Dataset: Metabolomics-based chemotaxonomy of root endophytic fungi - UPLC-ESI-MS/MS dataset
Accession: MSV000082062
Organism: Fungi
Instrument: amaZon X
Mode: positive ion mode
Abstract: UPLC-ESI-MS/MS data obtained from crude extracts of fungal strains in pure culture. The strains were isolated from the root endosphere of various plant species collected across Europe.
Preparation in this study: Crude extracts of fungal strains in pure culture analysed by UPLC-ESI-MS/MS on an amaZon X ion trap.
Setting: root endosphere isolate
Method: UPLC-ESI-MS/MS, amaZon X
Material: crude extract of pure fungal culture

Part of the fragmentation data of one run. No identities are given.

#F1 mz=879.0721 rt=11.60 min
>30% at m/z 861.502 / 862.475.
10-30% at m/z 315.172 / 679.267.
<10% at m/z 353.135 / 860.469 / 680.273 / 309.121 / 529.155 / 641.426.

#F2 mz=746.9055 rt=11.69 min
>30% at m/z 729.413.
10-30% at m/z 730.437 / 547.257.
<10% at m/z 315.118 / 271.091 / 353.133 / 685.224 / 597.424 / 309.094 / 641.396.

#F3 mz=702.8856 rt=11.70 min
>30% at m/z 685.413.
10-30% at m/z 686.390 / 503.278.
<10% at m/z 353.167 / 221.098 / 271.222 / 315.334 / 309.108 / 315.010 / 597.401.

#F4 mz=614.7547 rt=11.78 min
>30% at m/z 597.351.
10-30% at m/z 598.289 / 415.196.
<10% at m/z 271.174 / 315.174 / 416.251 / 177.059 / 221.167 / 509.425 / 265.155.

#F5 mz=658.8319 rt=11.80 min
>30% at m/z 641.387.
10-30% at m/z 642.298 / 459.278.
<10% at m/z 421.285 / 353.190 / 553.227 / 309.114 / 415.308 / 315.252 / 221.089.

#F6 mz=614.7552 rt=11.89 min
>30% at m/z 597.340.
10-30% at m/z 415.232 / 598.399.
<10% at m/z 509.324 / 221.101 / 177.136 / 271.209 / 599.344 / 315.098 / 314.804.

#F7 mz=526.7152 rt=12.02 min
>30% at m/z 509.328.
10-30% at m/z 510.319 / 327.208.
<10% at m/z 315.221 / 271.206 / 508.732 / 328.189 / 511.347.

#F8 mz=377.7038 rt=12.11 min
>30% at m/z 171.114 / 159.145 / 157.057 / 195.078 / 293.223 / 197.123 / 253.142.
10-30% at m/z 251.124 / 185.180 / 183.146.

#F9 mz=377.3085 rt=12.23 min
>30% at m/z 195.082 / 358.240 / 357.179.
10-30% at m/z 171.111 / 133.091 / 253.170 / 177.046 / 347.225 / 157.113 / 293.194.

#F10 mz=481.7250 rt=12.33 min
>30% at m/z 355.200.
10-30% at m/z 465.330 / 356.184.
<10% at m/z 466.344 / 283.178 / 357.199.

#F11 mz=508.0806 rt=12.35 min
>30% at m/z 497.825 / 498.314.
10-30% at m/z 498.758.
<10% at m/z 396.198 / 392.719 / 384.196 / 393.235 / 490.260 / 491.275 / 243.035.

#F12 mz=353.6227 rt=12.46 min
>30% at m/z 334.325 / 336.176 / 335.161 / 334.091 / 265.172 / 259.272 / 135.147 / 320.022 / 285.084 / 319.273.

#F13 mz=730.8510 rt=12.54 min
>30% at m/z 713.445.
10-30% at m/z 503.236 / 714.474.
<10% at m/z 309.100 / 343.259 / 504.237 / 669.503 / 625.287 / 221.145 / 485.214.

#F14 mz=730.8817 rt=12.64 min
>30% at m/z 713.425.
10-30% at m/z 714.458 / 503.273.
<10% at m/z 625.377 / 299.248 / 283.098 / 211.165 / 343.229 / 459.282 / 711.964.

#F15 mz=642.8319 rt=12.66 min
>30% at m/z 625.388.
10-30% at m/z 415.181 / 626.357.
<10% at m/z 416.162 / 627.376 / 327.211 / 221.012 / 343.235 / 581.324 / 265.070.

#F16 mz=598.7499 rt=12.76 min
>30% at m/z 581.340.
10-30% at m/z 371.189 / 582.292.
<10% at m/z 537.437 / 493.380 / 211.152 / 343.285 / 221.094 / 283.116 / 342.973.

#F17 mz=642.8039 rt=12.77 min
>30% at m/z 625.346.
10-30% at m/z 626.324 / 415.251.
<10% at m/z 299.085 / 343.263 / 327.124 / 221.048 / 265.170 / 624.795 / 416.247.

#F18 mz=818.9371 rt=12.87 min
>30% at m/z 801.481 / 802.406.
10-30% at m/z 591.286 / 343.195.
<10% at m/z 299.209 / 309.155 / 265.051 / 713.475 / 581.237 / 267.158.

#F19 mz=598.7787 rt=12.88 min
>30% at m/z 581.357 / 371.204.
10-30% at m/z 582.287.
<10% at m/z 372.209 / 283.223 / 177.107 / 327.237 / 265.093 / 343.208 / 221.079.

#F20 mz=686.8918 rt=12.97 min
>30% at m/z 669.404.
10-30% at m/z 459.231 / 670.428.
<10% at m/z 343.164 / 299.204 / 581.375 / 625.483 / 353.202 / 309.153 / 415.189.

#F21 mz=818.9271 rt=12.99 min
>30% at m/z 801.446 / 802.461.
10-30% at m/z 591.290.
<10% at m/z 757.640 / 802.147 / 307.998 / 355.234 / 581.423 / 800.702 / 299.301.

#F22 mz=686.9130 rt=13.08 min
>30% at m/z 669.419.
10-30% at m/z 459.245 / 670.324 / 343.126.
<10% at m/z 299.105 / 309.163 / 460.163 / 581.261 / 625.314 / 265.116.

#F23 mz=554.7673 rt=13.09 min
>30% at m/z 537.356.
10-30% at m/z 538.304 / 327.160.
<10% at m/z 343.244 / 177.052 / 221.125 / 299.214 / 539.358.

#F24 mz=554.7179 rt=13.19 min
>30% at m/z 537.366 / 538.332.
10-30% at m/z 327.192.
<10% at m/z 539.307 / 328.107 / 221.124 / 536.713.

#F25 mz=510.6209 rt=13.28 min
>30% at m/z 493.358 / 494.330.
10-30% at m/z 283.160.
<10% at m/z 495.370 / 492.737.

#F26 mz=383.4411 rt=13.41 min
>30% at m/z 341.184 / 364.287 / 340.075 / 299.272 / 342.074 / 365.223 / 324.337 / 349.097 / 328.178.
10-30% at m/z 359.888.

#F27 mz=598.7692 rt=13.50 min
>30% at m/z 581.374 / 371.219.
10-30% at m/z 582.336.
<10% at m/z 343.208 / 299.243 / 473.353 / 221.137 / 563.391 / 177.113 / 580.443.

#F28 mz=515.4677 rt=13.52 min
>30% at m/z 423.521 / 240.268.
10-30% at m/z 241.257 / 435.290.
<10% at m/z 395.306 / 268.262 / 470.325 / 212.133 / 498.308 / 457.230.

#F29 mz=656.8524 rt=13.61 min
>30% at m/z 639.382.
10-30% at m/z 640.368 / 415.189.
<10% at m/z 357.234 / 313.262 / 595.349 / 221.104 / 309.096 / 641.370 / 507.435.

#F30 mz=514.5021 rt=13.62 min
>30% at m/z 422.518.
10-30% at m/z 496.297 / 240.265 / 495.366 / 504.224 / 497.342 / 346.347.
<10% at m/z 504.833 / 283.271 / 395.294.

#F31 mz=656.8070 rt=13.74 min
>30% at m/z 639.363 / 640.294.
10-30% at m/z 459.211 / 641.281 / 415.245 / 383.211 / 621.455 / 599.349.
<10% at m/z 371.110 / 611.479.

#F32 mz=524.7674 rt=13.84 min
>30% at m/z 507.382 / 508.344.
10-30% at m/z 509.345 / 327.170 / 479.367.
<10% at m/z 283.126 / 506.387 / 480.317 / 467.392 / 177.094.

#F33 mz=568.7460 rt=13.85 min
>30% at m/z 551.303 / 552.357 / 371.173.
10-30% at m/z 553.409 / 523.318 / 511.457 / 327.188 / 283.229.
<10% at m/z 269.243 / 550.071.

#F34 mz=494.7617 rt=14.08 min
>30% at m/z 477.366.
10-30% at m/z 478.339 / 479.311 / 271.316 / 283.147.
<10% at m/z 239.110 / 476.849 / 449.234 / 298.353 / 476.283.

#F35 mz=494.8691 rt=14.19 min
>30% at m/z 477.367 / 270.292.
10-30% at m/z 478.397 / 283.134 / 479.306.
<10% at m/z 476.458 / 239.154 / 299.174 / 271.218 / 298.350.

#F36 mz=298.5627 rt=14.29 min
>30% at m/z 281.085 / 263.079 / 163.171 / 239.089 / 121.147 / 271.178 / 219.084 / 185.107 / 280.188 / 201.178.

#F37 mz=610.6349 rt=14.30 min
>30% at m/z 355.015.
10-30% at m/z 356.017 / 357.031 / 268.997.
<10% at m/z 284.969 / 270.935 / 269.978 / 285.957.

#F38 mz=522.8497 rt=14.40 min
>30% at m/z 270.286.
10-30% at m/z 299.322 / 271.322.
<10% at m/z 505.262 / 296.234 / 504.243 / 268.278 / 507.331 / 300.366 / 489.428.

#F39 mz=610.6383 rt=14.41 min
>30% at m/z 355.055.
10-30% at m/z 356.004 / 268.919 / 357.001 / 285.002.
<10% at m/z 593.347 / 371.034 / 269.944 / 285.998 / 414.984.

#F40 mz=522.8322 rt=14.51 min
>30% at m/z 298.348 / 270.314.
10-30% at m/z 505.371 / 299.362 / 507.219 / 506.342 / 504.270 / 271.341.
<10% at m/z 465.311 / 269.148.

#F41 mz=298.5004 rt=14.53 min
>30% at m/z 251.191 / 281.991 / 197.241 / 283.053 / 220.240.
10-30% at m/z 203.209 / 223.084 / 219.210 / 243.153 / 153.159.

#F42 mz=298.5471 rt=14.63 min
>30% at m/z 241.239 / 185.990 / 116.116 / 133.070 / 280.274 / 268.241 / 279.224 / 203.084 / 253.117.
10-30% at m/z 195.178.

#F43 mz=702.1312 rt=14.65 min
>30% at m/z 429.021 / 445.058.
10-30% at m/z 355.038 / 430.011 / 446.050 / 371.057 / 667.285.
<10% at m/z 223.070 / 356.038 / 268.945.

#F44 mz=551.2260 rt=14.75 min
>30% at m/z 535.352.
10-30% at m/z 299.370.
<10% at m/z 283.140 / 341.262.

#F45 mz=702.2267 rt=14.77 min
>30% at m/z 429.020 / 445.071 / 355.060.
10-30% at m/z 685.464 / 503.217 / 446.170 / 683.279 / 430.029 / 684.416 / 268.982.

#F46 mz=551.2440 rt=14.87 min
>30% at m/z 535.357 / 298.354.
10-30% at m/z 299.357.
<10% at m/z 283.196 / 505.126 / 385.296 / 532.440 / 534.318 / 534.602 / 437.465.

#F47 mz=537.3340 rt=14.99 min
>30% at m/z 255.147 / 519.354 / 251.109.
10-30% at m/z 195.036 / 520.343 / 518.442 / 491.387 / 491.182 / 197.154 / 493.377.

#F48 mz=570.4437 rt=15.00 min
>30% at m/z 371.204 / 553.348 / 313.168 / 554.423.
10-30% at m/z 255.179 / 271.135 / 372.168 / 314.211.
<10% at m/z 327.236 / 552.376.

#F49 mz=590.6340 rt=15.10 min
>30% at m/z 323.316 / 573.283.
10-30% at m/z 324.290 / 574.350 / 572.586.
<10% at m/z 381.353 / 233.151 / 571.425 / 363.351.

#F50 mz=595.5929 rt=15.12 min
>30% at m/z 313.170.
10-30% at m/z 271.135 / 255.146 / 314.180.
<10% at m/z 256.153 / 577.327 / 315.169 / 576.137.

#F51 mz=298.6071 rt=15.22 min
>30% at m/z 281.172 / 252.796 / 280.260 / 186.928 / 282.272.
10-30% at m/z 208.084 / 241.960 / 133.053 / 239.143 / 263.209.

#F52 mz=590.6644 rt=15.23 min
>30% at m/z 323.316 / 573.310 / 324.331.
10-30% at m/z 574.216.
<10% at m/z 572.687 / 255.263 / 572.363 / 283.302 / 574.348 / 574.974.

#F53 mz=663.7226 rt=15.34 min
>30% at m/z 607.314 / 551.317 / 552.278.
10-30% at m/z 608.333 / 495.291 / 496.308.
<10% at m/z 497.346 / 553.286 / 489.340.

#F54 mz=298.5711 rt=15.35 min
>30% at m/z 262.839 / 254.897 / 245.147 / 281.005 / 271.240 / 256.241 / 255.185 / 133.116.
10-30% at m/z 252.818 / 100.083.

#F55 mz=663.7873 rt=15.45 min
>30% at m/z 607.315 / 551.304.
10-30% at m/z 552.288 / 608.297 / 495.263 / 496.248.
<10% at m/z 553.332 / 497.322.

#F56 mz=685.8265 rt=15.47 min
>30% at m/z 515.403 / 674.623 / 428.931 / 517.871 / 566.522.
10-30% at m/z 549.397 / 590.648 / 458.209 / 679.273 / 668.298.

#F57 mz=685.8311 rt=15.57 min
>30% at m/z 428.990 / 668.383 / 515.354 / 430.038 / 431.074 / 621.450 / 616.508 / 669.273.
10-30% at m/z 667.519 / 622.365.

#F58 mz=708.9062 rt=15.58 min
>30% at m/z 663.413 / 664.366 / 607.333.
10-30% at m/z 608.389.
<10% at m/z 551.267 / 665.318 / 552.294.

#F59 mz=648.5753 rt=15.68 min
>30% at m/z 323.309 / 631.309.
10-30% at m/z 630.949 / 632.325 / 324.299.
<10% at m/z 363.347 / 381.309 / 255.232 / 527.315 / 640.116.

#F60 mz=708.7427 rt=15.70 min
>30% at m/z 663.404 / 664.373 / 607.364.
10-30% at m/z 608.327 / 323.332 / 689.386.
<10% at m/z 552.337 / 690.364 / 324.288 / 381.316.

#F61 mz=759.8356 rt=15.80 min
>30% at m/z 672.354 / 621.302 / 733.293 / 581.164 / 568.116 / 459.227 / 429.119 / 480.232 / 617.581 / 500.152.

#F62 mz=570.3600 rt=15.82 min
>30% at m/z 553.359 / 371.219 / 552.489.
10-30% at m/z 554.366 / 372.231 / 551.351.
<10% at m/z 283.274 / 327.146 / 177.100 / 271.246.

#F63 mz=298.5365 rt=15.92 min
>30% at m/z 279.083 / 279.306 / 268.158 / 281.983 / 253.119 / 185.101 / 281.178 / 153.147 / 225.179 / 251.076.

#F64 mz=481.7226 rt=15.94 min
>30% at m/z 355.180 / 465.322 / 283.135.
10-30% at m/z 356.153 / 466.258 / 325.226 / 463.327 / 284.169.
<10% at m/z 464.339 / 453.290.

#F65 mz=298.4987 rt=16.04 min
>30% at m/z 281.178 / 253.174 / 279.057 / 186.209 / 266.241 / 163.116 / 252.740 / 280.143 / 251.249 / 109.075.

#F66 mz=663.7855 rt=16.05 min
>30% at m/z 607.321 / 551.300 / 552.242.
10-30% at m/z 608.328 / 495.307 / 496.237.
<10% at m/z 553.350 / 543.306 / 497.268 / 283.339.

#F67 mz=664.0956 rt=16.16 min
>30% at m/z 607.335 / 551.274 / 608.326.
10-30% at m/z 552.295 / 495.275 / 496.283.
<10% at m/z 650.852 / 297.277 / 543.373 / 609.376.

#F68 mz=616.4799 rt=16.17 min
>30% at m/z 281.233 / 597.310 / 415.191.
10-30% at m/z 598.358 / 309.290 / 599.366 / 283.263 / 282.271 / 416.230.
<10% at m/z 267.236.

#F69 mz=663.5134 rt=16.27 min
>30% at m/z 607.327 / 551.318 / 552.273.
10-30% at m/z 608.331 / 495.252 / 496.289.
<10% at m/z 650.877 / 233.106 / 291.242 / 651.292.

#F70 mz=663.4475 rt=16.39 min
>30% at m/z 607.319 / 551.284 / 552.324 / 495.252 / 608.329.
10-30% at m/z 496.240 / 233.141.
<10% at m/z 651.204 / 407.165 / 650.896.

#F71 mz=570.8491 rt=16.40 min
>30% at m/z 553.326 / 371.191 / 323.289 / 554.327.
10-30% at m/z 281.244 / 372.174.
<10% at m/z 555.032 / 309.301 / 327.191 / 552.483.

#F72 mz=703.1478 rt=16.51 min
>30% at m/z 684.399 / 569.342 / 701.442.
10-30% at m/z 419.199 / 503.241 / 689.378 / 683.611 / 637.054 / 685.428 / 674.330.

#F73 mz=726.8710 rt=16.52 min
>30% at m/z 681.394 / 682.396.
10-30% at m/z 561.269.
<10% at m/z 547.378 / 663.421 / 683.431 / 680.560 / 544.351 / 545.372 / 543.348.

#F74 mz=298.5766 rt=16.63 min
>30% at m/z 198.053 / 245.178 / 261.202 / 270.317 / 219.189 / 122.928 / 175.129 / 253.085 / 224.959 / 254.928.

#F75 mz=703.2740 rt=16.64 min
>30% at m/z 701.441 / 685.428 / 503.242.
10-30% at m/z 683.439 / 504.281 / 684.335 / 686.434 / 309.324 / 291.115 / 419.170.

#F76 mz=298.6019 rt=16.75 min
>30% at m/z 253.074 / 265.022 / 198.085 / 270.317 / 279.142 / 239.192 / 252.116 / 263.166 / 189.147 / 187.022.

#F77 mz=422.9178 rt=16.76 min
>30% at m/z 336.250 / 337.249.
10-30% at m/z 134.124 / 350.317 / 148.116 / 405.356.
<10% at m/z 407.277 / 351.249 / 239.171 / 322.232.

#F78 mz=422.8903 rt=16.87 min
>30% at m/z 336.263.
10-30% at m/z 337.289 / 407.351 / 405.315 / 148.122.
<10% at m/z 350.281 / 322.248 / 134.115 / 239.105 / 351.272.

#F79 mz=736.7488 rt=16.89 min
>30% at m/z 538.499 / 556.469 / 539.509 / 276.278.
10-30% at m/z 574.502 / 558.543 / 557.552 / 280.268 / 557.312 / 540.505.

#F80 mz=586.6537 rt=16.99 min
>30% at m/z 530.341 / 474.322 / 531.315.
10-30% at m/z 475.320.
<10% at m/z 476.331 / 532.375 / 281.313.

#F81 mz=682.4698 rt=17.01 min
>30% at m/z 233.190 / 429.076 / 670.287 / 664.344 / 425.314 / 349.105 / 577.172 / 503.241 / 309.313 / 673.367.

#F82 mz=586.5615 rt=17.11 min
>30% at m/z 530.329 / 474.306.
10-30% at m/z 475.286 / 531.335 / 281.172 / 569.303.
<10% at m/z 568.396 / 371.211 / 372.184 / 476.270.

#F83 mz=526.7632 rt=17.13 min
>30% at m/z 509.334 / 327.168.
10-30% at m/z 510.339.
<10% at m/z 328.151 / 508.363 / 511.334 / 283.248 / 493.310 / 272.209 / 315.057.

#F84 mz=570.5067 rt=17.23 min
>30% at m/z 371.204 / 553.333.
10-30% at m/z 372.203 / 554.389 / 177.047.
<10% at m/z 493.354 / 552.286 / 283.212 / 265.153 / 281.232.

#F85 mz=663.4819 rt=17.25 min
>30% at m/z 607.331 / 551.297 / 552.267 / 608.298 / 495.271.
10-30% at m/z 496.297.
<10% at m/z 543.436 / 269.193 / 544.331 / 407.283.

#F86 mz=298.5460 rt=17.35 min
>30% at m/z 253.094 / 133.078 / 281.177 / 195.228 / 261.303 / 249.959 / 254.211 / 205.053 / 280.208 / 228.115.

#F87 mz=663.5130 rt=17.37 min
>30% at m/z 607.296 / 551.316 / 552.288 / 608.280.
10-30% at m/z 495.240 / 496.258.
<10% at m/z 543.382 / 653.806 / 489.342 / 283.332.

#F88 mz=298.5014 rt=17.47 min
>30% at m/z 279.246 / 280.111 / 239.175 / 221.209 / 195.057 / 256.054 / 226.115 / 175.001 / 240.085 / 281.201.

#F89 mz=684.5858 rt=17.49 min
>30% at m/z 429.055.
10-30% at m/z 666.627 / 430.031 / 355.003 / 667.609.
<10% at m/z 431.083 / 358.969 / 268.952 / 356.046 / 617.489.

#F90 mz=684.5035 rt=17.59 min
>30% at m/z 429.056 / 666.667.
10-30% at m/z 430.040 / 667.667 / 355.040 / 431.017.
<10% at m/z 324.960 / 358.930 / 268.901 / 360.685.

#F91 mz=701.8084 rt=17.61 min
>30% at m/z 233.078 / 683.466 / 291.119 / 679.379 / 674.404 / 616.288 / 503.191 / 297.238 / 444.843.
10-30% at m/z 672.370.

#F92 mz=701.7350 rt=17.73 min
>30% at m/z 503.248 / 233.113 / 683.411 / 682.350 / 534.627 / 429.146 / 398.169 / 679.389 / 407.208 / 665.436.

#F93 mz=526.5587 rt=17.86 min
>30% at m/z 509.303 / 327.188.
10-30% at m/z 510.367 / 508.432.
<10% at m/z 328.183 / 506.798 / 283.161 / 386.745 / 480.931 / 506.133.

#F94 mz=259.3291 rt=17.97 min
>30% at m/z 173.979.
10-30% at m/z 235.826 / 239.987.
<10% at m/z 243.818 / 241.936 / 230.225 / 249.072 / 241.095 / 248.803 / 245.023.

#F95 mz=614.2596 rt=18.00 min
>30% at m/z 415.202 / 597.324 / 596.423.
10-30% at m/z 595.337 / 598.400 / 566.561 / 577.515 / 313.133 / 595.642 / 371.294.

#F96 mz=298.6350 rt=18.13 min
>30% at m/z 281.069 / 239.040 / 185.982 / 263.061 / 273.827.
10-30% at m/z 133.131 / 217.105 / 186.994 / 279.243 / 214.976.

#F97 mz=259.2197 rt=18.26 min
>30% at m/z 173.984 / 235.813.
10-30% at m/z 240.094 / 249.933 / 243.827 / 241.776 / 105.053.
<10% at m/z 213.047 / 239.026 / 234.978.

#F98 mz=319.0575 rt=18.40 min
>30% at m/z 301.112 / 283.092 / 299.084 / 231.065.
10-30% at m/z 267.035 / 249.037 / 284.130 / 302.141 / 257.124 / 217.125.

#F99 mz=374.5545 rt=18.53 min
>30% at m/z 356.202.
10-30% at m/z 346.219 / 357.173 / 175.142.
<10% at m/z 170.119 / 177.206 / 200.065 / 205.153 / 347.186 / 144.039.

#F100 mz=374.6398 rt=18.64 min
>30% at m/z 356.188.
10-30% at m/z 357.196 / 346.171 / 175.139.
<10% at m/z 318.023 / 177.150 / 170.101 / 274.089 / 249.196 / 184.072.

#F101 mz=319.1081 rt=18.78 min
>30% at m/z 283.133 / 301.109 / 231.037.
10-30% at m/z 299.086 / 267.053 / 249.030 / 257.093 / 284.123 / 302.116.
<10% at m/z 255.075.

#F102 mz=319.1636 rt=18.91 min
>30% at m/z 301.126 / 283.084.
10-30% at m/z 231.036 / 267.070 / 299.080 / 248.988 / 302.082.
<10% at m/z 284.123 / 281.132 / 217.041.

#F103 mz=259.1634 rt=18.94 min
>30% at m/z 235.776 / 174.017 / 230.251 / 240.173 / 241.054 / 236.015.
10-30% at m/z 239.085 / 187.147 / 243.243 / 233.869.

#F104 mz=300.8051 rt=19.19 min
>30% at m/z 283.100.
10-30% at m/z 281.073 / 265.106 / 231.047 / 217.032.
<10% at m/z 186.980 / 241.101 / 299.106 / 257.118 / 215.032.

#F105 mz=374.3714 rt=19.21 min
>30% at m/z 356.145 / 346.189.
10-30% at m/z 357.156 / 200.039.
<10% at m/z 175.056 / 184.060 / 347.221 / 170.066 / 144.070 / 290.061.

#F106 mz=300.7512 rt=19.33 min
>30% at m/z 283.110.
10-30% at m/z 281.036 / 265.135 / 217.043 / 231.025 / 241.073 / 187.070.
<10% at m/z 255.102 / 276.783 / 257.045.

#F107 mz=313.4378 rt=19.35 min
>30% at m/z 257.235 / 123.086 / 239.274 / 165.022 / 282.035 / 294.250 / 145.991 / 311.149 / 294.035 / 296.033.
